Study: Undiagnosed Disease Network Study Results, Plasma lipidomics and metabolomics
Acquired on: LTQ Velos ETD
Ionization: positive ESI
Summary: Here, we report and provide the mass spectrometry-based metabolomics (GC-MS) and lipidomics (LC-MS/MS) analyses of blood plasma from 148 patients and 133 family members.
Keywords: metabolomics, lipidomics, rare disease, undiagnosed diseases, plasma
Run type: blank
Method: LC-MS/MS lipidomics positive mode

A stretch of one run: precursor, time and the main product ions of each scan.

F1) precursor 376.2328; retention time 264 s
strong (>30%): 99.0526 157.0342 341.2150 359.1774
medium (5-30%): 97.1153 111.1451 113.1150 115.0443 123.1533 169.0447 299.1552 313.1398 357.3895 358.2661

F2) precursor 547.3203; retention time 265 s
strong (>30%): 417.3217 528.7108 529.4247 530.3281
medium (5-30%): 361.2818 362.2025 433.1992 449.1667 459.4233 470.3218 487.3464 489.3058 503.1659 512.1540

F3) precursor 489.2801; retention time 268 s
strong (>30%): 471.3625 472.2912 480.8937
medium (5-30%): 123.1098 359.2868 391.0883 401.3083 425.2992 429.2050 431.3799 445.3498 453.4344 454.2835 470.3563

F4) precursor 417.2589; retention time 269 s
strong (>30%): 383.2278 400.4716 401.2173
medium (5-30%): 99.0727 113.0606 123.1369 157.1081 171.0782 288.2286 341.3122 355.2381 358.2251 373.3530 399.3191

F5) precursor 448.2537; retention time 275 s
strong (>30%): 318.1653 430.3276 431.2063
medium (5-30%): 96.9872 99.0001 109.0544 113.0527 115.0500 123.0457 157.0450 169.0669 371.1715 413.2658 429.3731

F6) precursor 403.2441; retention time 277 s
strong (>30%): 329.2108 385.2942 386.1658
medium (5-30%): 112.9307 271.1672 283.2535 303.2369 326.2394 340.2100 343.0995 357.2532 361.3706 367.2577 368.1639

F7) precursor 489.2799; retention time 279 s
strong (>30%): 471.4010 472.2915 480.8729
medium (5-30%): 283.2383 359.2692 401.3588 415.3130 429.2894 431.3908 443.3393 445.3390 453.2770 454.3019 470.7880

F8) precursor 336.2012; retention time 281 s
strong (>30%): 318.2131 319.1678
medium (5-30%): 97.1149 101.1385 113.0980 115.0811 123.0571 164.2004 222.1570 276.3052 278.1640 285.1888 300.1826 301.1194

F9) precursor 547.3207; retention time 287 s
strong (>30%): 417.3197 487.2471 528.6123 529.3678 530.3099
medium (5-30%): 359.2050 459.2295 470.3256 471.2979 489.3975 503.2763 511.4156 512.3293 538.4260

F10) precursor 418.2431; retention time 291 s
strong (>30%): 97.0642 100.0468 109.1010 111.0416 113.0595 117.8370 123.0803 133.9903 149.1315 173.9949 222.1686 359.1754 401.2764 418.2400

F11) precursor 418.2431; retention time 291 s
strong (>30%): 401.2112 402.1865
medium (5-30%): 123.1080 275.1603 303.2373 331.2430 342.1938 359.1913 361.2777 363.1699 373.1712 375.2932 383.2339 384.2871

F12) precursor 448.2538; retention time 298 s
strong (>30%): 318.1979 431.1880
medium (5-30%): 97.0707 99.0954 113.1056 115.0030 123.1030 141.0927 157.0892 169.0997 204.0905 403.2167 413.1919 430.2714

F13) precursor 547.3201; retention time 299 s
strong (>30%): 529.2532 530.3972
medium (5-30%): 417.3333 427.2243 433.2993 449.1420 459.3079 473.3297 487.4384 488.8724 489.4763 501.4965 503.5143 512.3891

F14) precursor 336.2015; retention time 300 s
strong (>30%): 318.1872 319.1917
medium (5-30%): 115.0772 123.1522 164.1495 218.2117 222.1969 248.2332 276.2602 278.2647 290.1644 292.2052 300.0825 301.1011

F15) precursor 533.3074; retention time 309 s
strong (>30%): 515.3796 516.2641 524.8420 533.3071
medium (5-30%): 403.3087 435.1716 445.3431 471.4039 473.3523 475.2281 489.3635 497.2671 498.2960 514.5788

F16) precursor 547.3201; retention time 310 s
strong (>30%): 529.4552 530.3644
medium (5-30%): 417.2480 427.2763 449.2682 459.3943 471.2976 487.3831 489.3197 501.4386 503.3177 511.4218 512.2578 528.6898

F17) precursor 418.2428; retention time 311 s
strong (>30%): 97.0648 107.8698 109.1006 123.0806 129.0567 186.0822 237.0459 286.0089 305.1399 345.2422 401.3220

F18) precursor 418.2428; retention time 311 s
strong (>30%): 401.3208 402.3312
medium (5-30%): 275.2082 293.1882 319.1776 331.3430 342.2971 359.1395 361.3086 363.1897 373.2897 375.2522 383.3989 384.2992

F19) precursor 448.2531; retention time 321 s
strong (>30%): 318.2511 413.2315 430.4015 431.2360
medium (5-30%): 97.0779 99.0626 113.0453 115.1139 123.0610 157.1853 169.0574 371.3192 403.3199 429.4012

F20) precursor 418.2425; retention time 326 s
strong (>30%): 97.0641 99.0437 107.0847 109.1012 120.9588 123.0421 123.0801 123.1168 152.0091 164.8178 359.1836 394.0164 397.9214 401.3035

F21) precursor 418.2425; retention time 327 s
strong (>30%): 401.2847 402.3045
medium (5-30%): 127.1474 275.1781 319.2738 359.2464 361.1855 363.2894 373.4389 383.3127 384.2832
weak (<5%): 293.3393 331.3252 355.4214

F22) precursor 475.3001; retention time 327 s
strong (>30%): 459.2791
medium (5-30%): 113.0777 123.0585 157.1165 346.2539 399.3260 416.3170 420.2609 441.2526 457.4865 458.4395
weak (<5%): 169.1261 425.2375

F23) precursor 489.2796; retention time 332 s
strong (>30%): 471.3696 472.3042 480.9373
medium (5-30%): 255.1216 317.1343 359.3561 401.3286 429.2810 431.3161 443.4411 445.3935 453.4478 454.3082 470.4361

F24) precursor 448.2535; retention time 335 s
strong (>30%): 318.0709 430.3860 431.2324
medium (5-30%): 97.0807 99.0800 109.0722 113.0376 123.0786 157.0392 169.0786 371.2936 403.2980 413.3380 429.4421

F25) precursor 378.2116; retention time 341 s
strong (>30%): 97.0539 99.1340 112.9416 115.0810 141.1354 157.0716 248.1156 360.2221 361.2719
medium (5-30%): 101.1334 111.1275 123.0066 343.2799 359.3268

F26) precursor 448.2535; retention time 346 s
strong (>30%): 169.1273 318.2245 413.3182 430.3494 431.2437
medium (5-30%): 97.0402 99.0897 113.0318 115.0964 123.0779 141.0517 157.0610 403.3616 429.4363

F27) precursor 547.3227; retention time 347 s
strong (>30%): 529.4836 530.4897
medium (5-30%): 417.2685 447.2274 459.2550 471.4806 473.3258 485.4632 487.3600 489.3796 501.4854 511.2724 512.3773 528.6256

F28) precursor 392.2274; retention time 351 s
strong (>30%): 357.2996 374.3712 375.2979
medium (5-30%): 99.0537 111.0974 113.0633 115.0986 123.1320 149.0590 157.1414 262.1818 329.2480 332.1772 373.3038

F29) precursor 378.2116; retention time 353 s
strong (>30%): 97.1234 113.1009 123.1228 157.1304 248.1912 360.2939 361.1820
medium (5-30%): 131.1508 141.1068 315.0638 318.3195 332.3395 343.3060 359.2945

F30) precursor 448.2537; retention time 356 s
strong (>30%): 169.0911 318.1702 430.4001 431.2603
medium (5-30%): 97.1227 99.1040 111.1437 115.1020 123.1062 141.0850 157.0789 403.3342 413.3433 429.4766

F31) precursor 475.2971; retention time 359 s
strong (>30%): 420.2790 459.2943
medium (5-30%): 113.0281 123.0631 141.1502 157.0884 346.2414 399.2809 401.2038 416.4074 419.2707 441.2329 457.4479 458.5323

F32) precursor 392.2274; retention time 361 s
strong (>30%): 357.2821 374.3297 375.1805
medium (5-30%): 97.1278 99.0750 113.0689 115.1056 149.1768 157.1485 280.2711 332.2629 346.3611 356.3229 373.4453

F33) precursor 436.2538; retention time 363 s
strong (>30%): 157.0735 417.3893 418.3730 419.2504
medium (5-30%): 113.0496 123.0570 141.1494 321.1981 373.2426 376.2502 380.2740 391.3563 400.3581 401.2064

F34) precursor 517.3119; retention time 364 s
strong (>30%): 499.3152 500.2975
medium (5-30%): 255.1538 311.1631 329.1944 385.2341 387.2695 429.3327 457.2338 459.3796 471.4920 473.2567 481.4143 482.3556

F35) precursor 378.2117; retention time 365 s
strong (>30%): 97.0824 99.0858 111.1433 113.0750 115.1274 141.1860 157.0766 248.1619 360.1178 361.2424
medium (5-30%): 85.1090 101.0668 123.1377 343.1786

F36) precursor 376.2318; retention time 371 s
strong (>30%): 99.0009 157.0601 341.2104 359.1646
medium (5-30%): 97.0644 109.0634 113.0187 115.1073 123.1429 169.1399 313.1584 331.2770 357.3930 358.2780

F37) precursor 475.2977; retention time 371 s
strong (>30%): 420.2672 459.3100
medium (5-30%): 111.0875 113.1176 123.0591 157.1205 181.1146 346.2520 399.2110 419.2574 441.2896 457.4493 458.4367
weak (<5%): 99.0391

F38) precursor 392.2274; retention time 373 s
strong (>30%): 157.0385 357.1738 374.3179 375.1929
medium (5-30%): 97.0841 99.0668 111.0974 113.1510 123.0245 148.9920 332.1837 334.2697 356.4319 373.3311

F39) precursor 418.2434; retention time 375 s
strong (>30%): 363.1555 401.2409
medium (5-30%): 123.0534 275.2748 289.1955 331.3771 359.1274 361.3430 373.3172 375.3633 383.2958 402.2608
weak (<5%): 293.2920 345.3072

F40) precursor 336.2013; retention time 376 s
strong (>30%): 318.2591 319.2315
medium (5-30%): 115.1396 131.1287 227.2751 248.2675 274.1172 276.1628 278.3035 285.2241 290.1870 300.3662 301.3001
weak (<5%): 137.1637

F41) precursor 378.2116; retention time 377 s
strong (>30%): 99.0459 101.1182 112.9872 115.1060 123.0776 157.1462 248.2334 359.3745 360.2899 361.2467 378.2130
medium (5-30%): 95.1097 111.1062 318.2612

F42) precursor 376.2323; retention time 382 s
strong (>30%): 99.0547 157.1120 341.1700 359.1528
medium (5-30%): 97.0712 111.0502 113.0190 115.1095 123.1237 169.1386 299.2017 316.0799 357.2573 358.2671

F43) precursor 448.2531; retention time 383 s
strong (>30%): 169.0927 318.2094 413.2903 430.3341 431.2195
medium (5-30%): 99.0512 109.1074 113.0177 115.1280 123.0439 141.1159 157.1183 403.2689 429.4451

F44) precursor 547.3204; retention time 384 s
strong (>30%): 528.7426 529.4784 530.3766
medium (5-30%): 309.1908 417.3420 433.3314 459.4098 485.4940 487.2435 489.3157 503.3165 511.4761 512.4045 538.6993

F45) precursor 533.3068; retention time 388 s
strong (>30%): 473.2691 515.4282 516.3785 524.8058
medium (5-30%): 403.3186 433.3099 445.3224 459.3501 475.3853 487.3842 489.4181 497.3710 498.2933 514.4822

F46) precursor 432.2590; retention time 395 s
strong (>30%): 415.2479
medium (5-30%): 99.0329 113.0361 381.2863 397.2031 413.3562 414.4627
weak (<5%): 97.0868 111.0681 123.0787 127.0366 157.1546 302.2124

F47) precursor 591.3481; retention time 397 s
strong (>30%): 531.3528 573.5267 574.4723
medium (5-30%): 419.3824 461.3925 477.4271 503.5176 515.5019 529.5412 533.3645 545.4485 555.6891 556.3988 572.6777

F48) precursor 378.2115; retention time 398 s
strong (>30%): 99.0648 101.0110 113.1176 123.1470 141.1736 142.1321 157.1941 248.2548 361.2468
medium (5-30%): 125.0937 139.1155 153.1414 318.3296 343.2940

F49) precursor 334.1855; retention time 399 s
strong (>30%): 97.0746 101.1286 115.0617 171.0244 299.2621 316.2117 317.1368
medium (5-30%): 99.1277 111.1361 113.0275 123.1627 149.1049 157.1186 169.1084

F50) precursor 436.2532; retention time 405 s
strong (>30%): 417.3417 418.3474 419.2293
medium (5-30%): 99.1384 113.0970 123.1039 157.1703 306.2798 347.3613 376.4530 377.4181 378.4417 400.3485 401.2364

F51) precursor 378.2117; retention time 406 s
strong (>30%): 97.0923 99.0429 113.0697 141.0851 248.2142 359.3770 360.3315 361.2584
medium (5-30%): 111.1300 155.0882 157.0872 159.2086 289.3049 318.1649

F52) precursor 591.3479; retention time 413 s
strong (>30%): 573.4638 574.4244
medium (5-30%): 403.3599 433.3156 461.2464 491.3735 503.4242 517.2385 531.2424 533.3633 545.5551 547.3475 555.5572 572.6628

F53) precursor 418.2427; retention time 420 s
strong (>30%): 363.1852 401.3266
medium (5-30%): 123.0841 233.1206 275.1419 293.2208 331.2670 359.2208 361.2779 373.2531 383.3277 391.1613 400.4770 402.2386

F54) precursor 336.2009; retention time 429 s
strong (>30%): 318.2770 319.2707
medium (5-30%): 97.0835 109.1445 115.0977 123.0899 222.2169 248.1095 276.2932 277.3102 278.2733 290.1994 294.3326 300.2999

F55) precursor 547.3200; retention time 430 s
strong (>30%): 529.4594 530.3615
medium (5-30%): 417.3482 433.2131 459.2755 485.4444 487.2897 489.2736 501.3704 503.3338 511.4151 512.3502 528.5806
weak (<5%): 403.2420

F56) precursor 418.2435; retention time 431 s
strong (>30%): 363.1866 401.3072
medium (5-30%): 123.1460 275.1691 319.2104 331.2708 359.2359 361.2617 373.3603 377.3475 383.1593 384.2396 400.4066 402.1872

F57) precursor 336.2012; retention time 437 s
strong (>30%): 115.0749 123.0801 164.1080 222.1487 318.2078
medium (5-30%): 115.0266 138.0892 139.0732 142.0778 162.1298 177.1311 192.7986 301.2856 318.9154

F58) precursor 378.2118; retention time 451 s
strong (>30%): 97.1299 99.0979 101.1376 113.1540 115.1055 123.1569 141.1089 157.0899 318.2183 343.2768 360.3049 361.2797
medium (5-30%): 195.1367 248.2191

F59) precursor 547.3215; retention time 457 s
strong (>30%): 529.3790 530.3007
medium (5-30%): 417.3106 433.1926 447.2835 459.4061 485.4167 487.2879 489.1850 503.3565 511.3265 512.3256 528.5358 538.2527

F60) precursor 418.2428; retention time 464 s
strong (>30%): 401.3611
medium (5-30%): 123.1275 127.1439 275.2305 331.3478 359.2240 361.2467 363.2567 373.2417 375.2918 383.4277 384.2799 400.2604 402.3390

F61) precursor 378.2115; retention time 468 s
strong (>30%): 97.1143 98.9972 113.0088 115.0501 123.0872 141.0973 157.1544 248.2865 360.2523 361.1990
medium (5-30%): 101.1080 111.1141 318.2237 359.3405

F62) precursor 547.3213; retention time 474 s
strong (>30%): 528.6453 529.4316 530.3773
medium (5-30%): 417.2878 433.3617 459.2888 473.3011 487.2469 489.3235 501.4633 503.3692 511.3378 512.3269 538.5347

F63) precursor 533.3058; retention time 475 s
strong (>30%): 473.2915 515.4166 524.8628
medium (5-30%): 343.2171 345.2869 403.2888 419.2080 445.3660 475.3047 489.2563 497.4136 498.3692 514.5242 516.4211

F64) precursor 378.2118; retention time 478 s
strong (>30%): 99.0269 115.0181 123.0409 157.0146 248.1854 318.0867 360.2508 361.1590
medium (5-30%): 97.0862 111.1496 113.0308 141.1111 343.2222 359.3838

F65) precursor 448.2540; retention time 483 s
strong (>30%): 141.1026 318.3203 430.3375 431.2393
medium (5-30%): 99.0694 115.0653 123.0984 169.0892 289.1655 290.1972 371.3293 403.2884 413.2617 429.3731

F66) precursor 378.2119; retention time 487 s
strong (>30%): 97.1219 99.1180 113.0240 115.1570 141.1456 157.1564 248.1292 360.2911 361.2697
medium (5-30%): 101.1250 111.0955 123.0985 195.2315 343.2631

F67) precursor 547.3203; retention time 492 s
strong (>30%): 529.4005 530.3477
medium (5-30%): 417.2322 459.3934 473.3755 485.4035 487.2347 489.1742 501.4062 503.1748 511.3544 512.3113 528.5540 539.0670

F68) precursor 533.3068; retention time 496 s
strong (>30%): 515.4033 516.3130 524.9100
medium (5-30%): 403.2538 419.3558 445.4185 459.3382 473.2796 475.3715 487.3426 489.4056 497.4405 498.4129 514.6523

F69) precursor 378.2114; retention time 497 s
strong (>30%): 97.1335 99.0092 111.1060 113.1364 123.0839 141.0929 157.1767 248.1827 360.3426 361.3036
medium (5-30%): 137.1360 318.3117 343.2592 359.3073

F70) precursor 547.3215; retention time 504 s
strong (>30%): 529.4380 530.3359
medium (5-30%): 361.2633 417.2796 459.2544 485.5547 487.4385 489.1532 501.4445 503.4253 511.5278 512.4014 528.6722 538.7046

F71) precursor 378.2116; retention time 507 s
strong (>30%): 97.1208 98.9851 113.0116 115.1100 141.1342 157.0089 248.2512 360.3134 361.1977
medium (5-30%): 101.0371 111.0830 123.0793 343.2403 359.2859

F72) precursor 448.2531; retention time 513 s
strong (>30%): 318.2441 430.4105 431.2899
medium (5-30%): 97.0853 99.1228 115.0763 123.0711 169.1136 289.0239 290.1588 371.3100 403.3073 413.3540 429.5002

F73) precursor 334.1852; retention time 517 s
strong (>30%): 97.0757 171.1558 316.2271 317.1915
medium (5-30%): 101.1154 111.0605 113.0949 115.0693 157.1270 167.1494 169.1374 276.2493 299.2768 306.3215

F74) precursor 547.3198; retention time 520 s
strong (>30%): 528.7244 529.5004 530.3749
medium (5-30%): 229.2062 343.2404 417.3489 459.3673 471.3022 485.5562 487.2975 489.3130 501.4389 511.4565 512.3671

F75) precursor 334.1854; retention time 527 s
strong (>30%): 115.0991 157.0282 169.1449 316.2329 317.2465
medium (5-30%): 101.0672 109.0328 113.1292 123.1631 149.1009 167.0531 171.1187 215.2442 299.2012

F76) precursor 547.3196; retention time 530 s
strong (>30%): 529.4614 530.3953
medium (5-30%): 417.2667 459.3942 471.3511 473.2954 485.4808 487.3865 488.8698 489.5054 503.4459 511.4505 512.3783 528.4816

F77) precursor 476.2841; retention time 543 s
strong (>30%): 459.3525 460.2487
medium (5-30%): 347.1813 363.2257 389.2617 403.3752 415.4004 417.1152 419.2999 421.2580 431.4375 441.3819 442.2940 458.5584

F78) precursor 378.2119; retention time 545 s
strong (>30%): 97.0844 99.0669 111.1110 113.0884 141.0596 157.1327 248.2943 359.6999 360.3539 361.2392
medium (5-30%): 290.2862 318.2650 320.3666 343.1549

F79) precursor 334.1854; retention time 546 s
strong (>30%): 316.2162 317.2050
medium (5-30%): 99.1101 109.0618 113.1399 115.0371 131.1024 167.1311 169.1968 171.1315 215.2202 274.2580 276.2838 299.2056

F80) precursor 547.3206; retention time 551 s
strong (>30%): 417.2407 529.4828 530.3984
medium (5-30%): 309.3604 343.2224 427.2150 459.3944 485.4902 487.3562 489.3913 501.4322 511.4064 512.3312 528.6972

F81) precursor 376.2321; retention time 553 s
strong (>30%): 99.0567 157.0666 341.1823 359.2563
medium (5-30%): 97.1241 111.0084 113.1134 115.0994 123.1526 169.2198 299.2161 316.1671 357.4167 358.3298

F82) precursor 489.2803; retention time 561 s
strong (>30%): 470.7216 471.4438 472.2870 480.7828
medium (5-30%): 359.3957 401.2333 412.2882 413.3313 429.1570 431.3286 443.3708 445.2002 453.3752 454.2462

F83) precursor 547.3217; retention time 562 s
strong (>30%): 487.3650 529.4902 530.4349
medium (5-30%): 357.3326 415.2521 417.3610 459.3451 489.2780 501.5310 503.3407 511.4447 512.2910 528.6016 538.8420

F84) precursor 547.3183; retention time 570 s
strong (>30%): 529.4698 530.4161
medium (5-30%): 403.3782 417.2860 459.3860 471.2705 485.5339 487.4712 489.3880 503.1639 511.4311 512.3290 528.5827 538.6982

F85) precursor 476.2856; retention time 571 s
strong (>30%): 459.3622 460.3177
medium (5-30%): 123.0602 347.3282 362.9587 389.3932 415.3279 417.3233 419.2895 431.4125 433.3985 441.2457 442.3512 458.5151

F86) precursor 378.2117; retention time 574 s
strong (>30%): 99.0776 113.1345 115.0563 141.1589 157.1460 248.1436 359.3522 360.2696 361.2580
medium (5-30%): 97.1172 111.1110 123.0983 318.2645 343.2928

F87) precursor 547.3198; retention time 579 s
strong (>30%): 487.3425 529.5055 530.3846
medium (5-30%): 309.3270 417.2119 433.2570 459.2734 473.3202 489.3056 503.4223 511.4697 512.2501 528.6854 538.5953

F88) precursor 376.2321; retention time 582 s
strong (>30%): 99.0787 157.0844 341.1166 359.2218
medium (5-30%): 113.0612 115.0769 123.1607 141.1837 169.1598 299.1952 301.1606 316.2103 357.3855 358.3480

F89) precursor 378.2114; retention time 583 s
strong (>30%): 99.0674 113.1233 115.1493 123.1354 157.2005 318.2032 360.3477 361.2726
medium (5-30%): 101.1384 131.1130 141.1084 231.2426 248.2049 343.2444

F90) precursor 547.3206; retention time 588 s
strong (>30%): 528.7101 529.5176 530.4175
medium (5-30%): 309.2899 417.2969 447.3780 459.3969 473.3241 487.2593 489.3854 503.4275 511.2887 512.2645 538.8279

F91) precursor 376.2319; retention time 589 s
strong (>30%): 99.0561 157.0408 341.1810 359.2217
medium (5-30%): 97.1249 109.0778 113.0110 115.0501 123.0973 169.0887 299.2511 316.3277 357.4198 358.3682
